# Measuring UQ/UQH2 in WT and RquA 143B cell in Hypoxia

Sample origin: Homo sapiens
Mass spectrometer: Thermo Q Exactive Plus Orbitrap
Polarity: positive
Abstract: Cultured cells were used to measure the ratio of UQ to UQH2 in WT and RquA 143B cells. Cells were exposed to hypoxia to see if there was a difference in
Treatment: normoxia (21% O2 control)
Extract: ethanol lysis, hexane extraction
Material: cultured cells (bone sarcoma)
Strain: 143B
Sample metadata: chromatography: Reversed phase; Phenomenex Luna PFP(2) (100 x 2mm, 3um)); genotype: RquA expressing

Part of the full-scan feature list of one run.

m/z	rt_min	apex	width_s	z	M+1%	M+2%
679.486	4.48	1.4e5	1	-	-	-
642.512	4.48	1.2e5	2	-	-	-
946.712	4.48	1.1e5	4	1	56	-
832.986	4.48	1.1e5	2	-	-	-
626.629	4.48	1.0e5	1	-	-	-
652.650	4.48	9.3e4	3	-	-	-
944.701	4.48	7.8e4	6	1	78	-
760.867	4.48	6.6e4	4	-	-	-
870.667	4.48	6.4e4	3	-	-	-
920.697	4.48	6.1e4	4	-	-	-
879.704	4.48	6.0e4	3	-	-	-
970.701	4.48	5.5e4	2	-	-	-
916.666	4.48	6.6e4	1	-	-	-
885.639	4.48	5.9e4	2	-	-	-
960.740	4.48	5.5e4	3	-	-	-
628.619	4.49	1.9e5	2	-	-	-
956.734	4.49	1.8e5	4	-	-	-
954.714	4.49	8.8e4	3	-	-	-
886.637	4.49	6.7e4	4	-	-	-
601.524	4.49	6.3e4	3	-	-	-
601.618	4.49	5.1e4	3	-	-	-
678.512	4.49	1.3e5	4	-	-	-
830.564	4.49	1.1e5	2	-	-	-
878.704	4.49	8.9e4	3	-	-	-
638.610	4.49	5.1e4	2	-	-	-
894.681	4.49	7.7e4	1	-	-	-
600.523	4.49	5.8e4	2	-	-	-
805.599	4.49	1.9e5	5	-	-	-
669.543	4.49	9.4e4	3	-	-	-
892.691	4.49	9.3e4	1	-	-	-
998.727	4.49	7.7e4	4	-	-	-
732.825	4.49	7.1e4	3	-	-	-
829.677	4.49	7.0e4	3	-	-	-
901.617	4.49	7.0e4	4	-	-	-
955.718	4.49	5.4e4	1	-	-	-
617.512	4.49	1.9e5	2	1	31	-
831.694	4.49	1.7e5	2	-	-	-
957.736	4.49	1.3e5	4	-	-	-
643.518	4.49	1.0e5	1	-	-	-
613.479	4.49	1.0e5	2	1	40	-
652.550	4.49	4.0e4	2	-	-	-
863.651	4.50	1.9e5	4	-	-	-
603.536	4.50	1.4e5	2	-	-	-
892.679	4.50	9.4e4	2	-	-	-
712.528	4.50	8.2e4	1	-	-	-
621.541	4.50	7.4e4	1	-	-	-
714.643	4.50	7.3e4	3	-	-	-
878.691	4.50	7.3e4	1	-	-	-
833.803	4.50	6.2e4	1	-	-	-
888.651	4.50	6.1e4	2	-	-	-
737.562	4.50	1.3e5	1	-	-	-
645.626	4.50	8.4e4	2	-	-	-
968.698	4.50	7.9e4	3	-	-	-
982.726	4.50	7.1e4	4	-	-	-
672.590	4.50	5.3e4	1	-	-	-
670.543	4.50	5.1e4	2	-	-	-
752.553	4.50	1.9e5	6	-	-	-
831.562	4.50	7.5e4	1	-	-	-
635.539	4.50	6.1e4	4	-	-	-
676.492	4.50	5.7e4	3	-	-	-
662.642	4.50	5.7e4	1	-	-	-
671.551	4.50	5.1e4	1	-	-	-
653.450	4.50	6.5e4	1	-	-	-
882.588	4.50	6.2e4	1	-	-	-
724.550	4.50	3.8e4	1	-	-	-
629.374	4.50	1.9e5	2	1	48	-
626.637	4.50	1.4e5	2	-	-	-
711.545	4.50	7.2e4	3	-	-	-
870.656	4.50	6.8e4	2	-	-	-
945.703	4.50	6.4e4	1	-	-	-
789.887	4.50	5.2e4	1	-	-	-
627.629	4.50	4.7e4	1	-	-	-
670.407	4.50	3.5e4	1	-	-	-
637.626	4.50	3.4e4	2	-	-	-
804.572	4.51	1.9e5	2	-	-	-
869.679	4.51	1.4e5	6	-	-	-
640.495	4.51	9.1e4	2	-	-	-
983.705	4.51	8.0e4	2	-	-	-
876.667	4.51	6.7e4	4	-	-	-
655.572	4.51	5.6e4	2	-	-	-
958.730	4.51	5.5e4	3	-	-	-
653.547	4.51	4.3e4	2	-	-	-
680.480	4.51	1.7e5	2	-	-	-
652.454	4.51	1.6e5	2	-	-	-
681.486	4.51	1.4e5	3	-	-	-
616.629	4.51	1.4e5	3	-	-	-
608.509	4.51	1.1e5	3	1	47	-
828.682	4.51	9.3e4	2	-	-	-
644.507	4.51	7.4e4	2	-	-	-
621.529	4.51	7.3e4	2	-	-	-
602.609	4.51	7.1e4	2	-	-	-
895.685	4.51	6.9e4	3	-	-	-
638.619	4.51	6.4e4	2	-	-	-
683.526	4.51	5.9e4	3	-	-	-
887.663	4.51	5.4e4	1	-	-	-
635.651	4.51	4.3e4	3	-	-	-
830.546	4.51	1.7e5	3	-	-	-
737.554	4.51	1.3e5	1	-	-	-
624.416	4.51	1.2e5	1	1	40	-
729.533	4.51	8.5e4	2	-	-	-
675.546	4.51	8.3e4	2	-	-	-
702.512	4.51	6.6e4	1	-	-	-
695.563	4.51	1.2e5	6	-	-	-
727.577	4.51	6.3e4	2	-	-	-
650.450	4.51	5.0e4	2	-	-	-
889.677	4.51	4.6e4	1	-	-	-
725.565	4.51	1.3e5	2	-	-	-
841.642	4.51	9.0e4	0	-	-	-
684.601	4.51	8.7e4	1	-	-	-
685.557	4.51	8.5e4	1	-	-	-
882.597	4.51	6.8e4	2	-	-	-
636.630	4.51	6.1e4	2	-	-	-
697.566	4.51	5.2e4	4	-	-	-
654.466	4.51	4.0e4	0	-	-	-
654.563	4.51	3.6e4	2	-	-	-
613.447	4.52	1.2e5	1	-	-	-
626.622	4.52	9.7e4	1	-	-	-
894.692	4.52	9.0e4	1	-	-	-
673.504	4.52	8.3e4	1	-	-	-
649.445	4.52	6.9e4	2	-	-	-
619.614	4.52	6.5e4	3	-	-	-
727.566	4.52	5.7e4	1	-	-	-
678.499	4.52	1.1e5	2	-	-	-
729.520	4.52	9.3e4	2	-	-	-
918.686	4.52	8.1e4	4	1	74	-
893.683	4.52	6.1e4	1	-	-	-
601.482	4.52	5.6e4	1	-	-	-
645.516	4.52	5.3e4	1	-	-	-
803.676	4.52	1.4e5	1	-	-	-
711.555	4.52	8.2e4	2	-	-	-
620.530	4.52	4.8e4	1	-	-	-
641.479	4.52	4.0e4	1	-	-	-
701.567	4.52	9.5e4	2	-	-	-
684.588	4.52	6.0e4	1	-	-	-
619.516	4.52	1.6e5	1	-	-	-
831.553	4.52	6.4e4	4	-	-	-
662.530	4.52	5.7e4	1	-	-	-
609.585	4.52	4.6e4	1	-	-	-
674.511	4.52	3.8e4	1	-	-	-
634.534	4.53	9.3e4	3	-	-	-
604.523	4.53	8.8e4	1	-	-	-
655.470	4.53	5.3e4	3	-	-	-
657.508	4.53	3.6e4	1	-	-	-
643.529	4.53	1.3e5	2	-	-	-
611.605	4.53	1.2e5	4	-	-	-
920.689	4.53	4.1e4	2	-	-	-
870.672	4.53	3.7e4	1	-	-	-
614.546	4.53	1.4e5	2	-	-	-
702.507	4.53	3.5e4	0	-	-	-
933.518	4.53	8.7e4	2	1	63	30
603.530	4.53	7.6e4	2	-	-	-
627.613	4.53	6.3e4	1	-	-	-
724.509	4.53	5.9e4	2	-	-	-
898.698	4.53	4.3e4	2	-	-	-
625.441	4.53	8.4e4	2	1	43	-
815.576	4.53	6.7e4	4	-	-	-
701.430	4.53	5.2e4	2	-	-	-
642.564	4.53	3.7e4	1	-	-	-
623.388	4.54	4.3e4	2	-	-	-
679.441	4.54	8.0e4	2	-	-	-
634.542	4.54	5.9e4	1	-	-	-
649.552	4.54	4.0e4	1	-	-	-
640.563	4.54	1.4e5	3	1	66	21
601.583	4.54	8.4e4	2	-	-	-
680.458	4.54	5.1e4	1	-	-	-
696.469	4.54	4.4e4	2	-	-	-
928.561	4.54	3.6e4	2	1	69	-
640.645	4.54	8.8e4	2	-	-	-
642.656	4.54	6.6e4	4	-	-	-
620.606	4.54	5.9e4	3	-	-	-
600.572	4.55	1.9e5	2	-	-	-
661.438	4.55	1.8e5	2	1	46	-
609.593	4.55	7.4e4	3	-	-	-
638.628	4.55	5.9e4	3	-	-	-
660.666	4.55	3.5e4	2	-	-	-
960.764	4.56	3.3e4	3	-	-	-
669.442	4.56	1.1e5	2	1	47	11
678.501	4.56	5.5e4	3	-	-	-
662.592	4.56	5.2e4	3	-	-	-
660.679	4.57	4.2e4	1	-	-	-
858.577	4.57	3.6e4	2	-	-	-
814.586	4.57	1.2e5	2	-	-	-
659.656	4.57	5.1e4	4	-	-	-
652.608	4.57	4.7e4	2	-	-	-
816.621	4.57	1.1e5	2	-	-	-
670.621	4.57	6.4e4	2	1	49	-
844.611	4.57	4.5e4	2	-	-	-
821.677	4.58	1.4e5	2	-	-	-
658.653	4.58	1.2e5	4	-	-	-
863.677	4.58	5.7e4	1	-	-	-
617.645	4.58	5.0e4	3	-	-	-
610.528	4.58	4.7e4	1	1	41	-
660.661	4.58	3.5e4	1	-	-	-
615.497	4.58	1.4e5	2	1	50	-
622.504	4.58	8.7e4	2	-	-	-
863.684	4.58	5.6e4	2	-	-	-
702.518	4.58	3.3e4	2	-	-	-
636.547	4.59	5.5e4	3	-	-	-
648.631	4.59	5.2e4	3	-	-	-
619.519	4.59	3.8e4	1	-	-	-
